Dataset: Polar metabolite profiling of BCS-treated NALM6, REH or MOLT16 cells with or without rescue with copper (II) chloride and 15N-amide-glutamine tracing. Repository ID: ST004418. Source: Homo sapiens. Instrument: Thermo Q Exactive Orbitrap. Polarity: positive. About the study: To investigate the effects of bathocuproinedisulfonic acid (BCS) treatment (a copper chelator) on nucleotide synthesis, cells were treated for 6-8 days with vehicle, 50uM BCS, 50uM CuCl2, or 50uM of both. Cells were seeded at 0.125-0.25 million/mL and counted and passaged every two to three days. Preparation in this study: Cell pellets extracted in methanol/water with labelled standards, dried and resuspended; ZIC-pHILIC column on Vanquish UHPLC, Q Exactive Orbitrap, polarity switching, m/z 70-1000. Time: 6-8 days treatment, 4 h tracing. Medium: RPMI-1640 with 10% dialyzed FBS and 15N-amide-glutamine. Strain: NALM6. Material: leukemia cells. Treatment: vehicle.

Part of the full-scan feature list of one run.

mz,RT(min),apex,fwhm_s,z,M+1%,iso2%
424.863,19.10,1.6e7,28,-,-,-
486.864,19.10,9.2e6,26,1,7,5
654.827,19.10,8.0e6,25,-,-,-
464.881,19.10,7.7e6,28,-,-,-
530.829,19.10,7.0e6,25,-,-,-
592.802,19.10,5.9e6,25,1,8,9
738.809,19.10,4.8e6,23,-,-,-
314.901,19.10,4.7e6,28,1,3,-
822.791,19.10,3.8e6,22,1,14,-
990.755,19.10,2.1e6,23,-,-,-
610.861,19.10,2.0e6,28,-,-,-
928.756,19.10,1.9e6,23,-,-,-
612.834,19.10,1.8e6,20,-,-,-
780.797,19.10,1.5e6,22,-,-,-
466.840,19.10,1.3e6,20,-,-,-
539.848,19.10,1.2e6,23,-,-,-
550.839,19.10,1.1e6,22,-,-,-
758.814,19.10,1.1e6,20,-,-,-
948.760,19.10,1.0e6,19,-,-,-
718.798,19.10,9.9e5,23,-,-,-
466.855,19.10,8.3e5,14,-,-,-
917.763,19.10,8.2e5,20,1,45,-
866.754,19.10,8.2e5,26,-,-,-
802.779,19.10,7.7e5,17,-,-,-
128.953,19.13,5.0e8,35,-,-,-
446.845,19.13,3.9e7,26,1,5,3
318.898,19.13,2.1e7,29,1,5,3
486.838,19.13,2.0e7,25,1,6,4
552.812,19.13,1.6e7,26,1,7,3
296.917,19.13,1.1e7,32,-,-,-
570.845,19.13,9.5e6,25,1,8,4
632.844,19.13,7.5e6,25,1,12,4
676.805,19.13,6.7e6,25,-,-,-
614.807,19.13,6.3e6,25,-,-,-
716.825,19.13,6.2e6,25,1,13,6
526.884,19.13,5.7e6,28,-,-,-
698.788,19.13,5.3e6,25,1,9,6
252.928,19.13,5.0e6,32,-,-,-
906.772,19.13,4.2e6,22,1,11,5
884.789,19.13,3.5e6,23,1,15,-
968.771,19.13,3.0e6,23,-,-,-
685.824,19.13,2.1e6,22,1,13,-
643.835,19.13,1.9e6,22,-,-,-
354.894,19.13,1.9e6,28,-,-,-
811.799,19.13,1.5e6,25,-,-,-
842.796,19.13,1.3e6,20,-,-,-
499.827,19.13,1.2e6,22,-,-,-
605.791,19.13,1.2e6,20,-,-,-
791.788,19.13,1.2e6,20,-,-,-
358.917,19.13,1.2e6,30,-,-,-
937.775,19.13,1.1e6,17,-,-,-
950.733,19.13,1.0e6,25,-,-,-
519.839,19.13,9.8e5,23,-,-,-
979.763,19.13,9.6e5,14,-,-,-
497.856,19.13,9.4e5,13,-,-,-
862.805,19.13,8.5e5,19,-,-,-
208.938,19.15,8.9e6,32,1,3,-
508.846,19.15,8.7e6,25,-,-,-
636.789,19.15,6.0e6,25,1,10,-
380.898,19.15,5.3e6,30,-,-,-
130.958,19.15,3.7e6,20,-,-,-
694.842,19.15,2.8e6,26,1,14,-
698.761,19.15,1.8e6,23,-,-,-
665.818,19.15,1.8e6,22,-,-,-
826.736,19.15,1.5e6,22,-,-,-
623.825,19.15,1.5e6,20,-,-,-
707.807,19.15,1.5e6,20,-,-,-
895.781,19.15,1.1e6,22,1,22,-
274.925,19.15,8.5e5,29,-,-,-
729.790,19.15,7.4e5,17,-,-,-
84.964,19.15,7.0e5,17,-,-,-
658.772,19.17,5.8e6,25,1,10,5
128.959,19.17,3.8e6,9,-,-,-
581.837,19.17,1.8e6,23,-,-,-
128.961,19.17,1.4e6,20,-,-,-
674.832,19.17,1.4e6,25,-,-,-
655.830,19.17,8.6e5,25,-,-,-
926.782,19.17,8.1e5,20,-,-,-
274.922,19.17,8.0e5,26,-,-,-
128.962,19.17,7.5e5,10,-,-,-
727.817,19.20,1.8e6,22,-,-,-
234.930,19.22,1.0e6,13,-,-,-
234.907,19.25,7.1e5,15,-,-,-
128.948,19.32,2.5e6,13,-,-,-
128.950,19.42,1.1e6,10,-,-,-
88.076,19.44,7.8e5,17,-,-,-
146.165,19.49,8.5e5,139,-,-,-
135.081,19.49,7.8e5,333,1,11,-
171.149,19.56,2.7e6,295,-,-,-
146.926,19.61,1.2e6,7,-,-,-
356.854,19.64,1.5e6,12,1,4,8
396.846,19.64,1.1e6,10,-,-,-
462.819,19.64,8.0e5,10,-,-,-
250.891,19.66,3.9e6,13,1,3,8
290.883,19.66,2.9e6,12,1,2,6
184.920,19.66,2.0e6,15,-,-,-
162.900,19.69,1.2e6,6,-,-,-
372.828,19.69,1.0e6,9,-,-,-
412.821,19.69,8.1e5,9,-,-,-
144.928,19.71,2.2e7,17,1,1,7
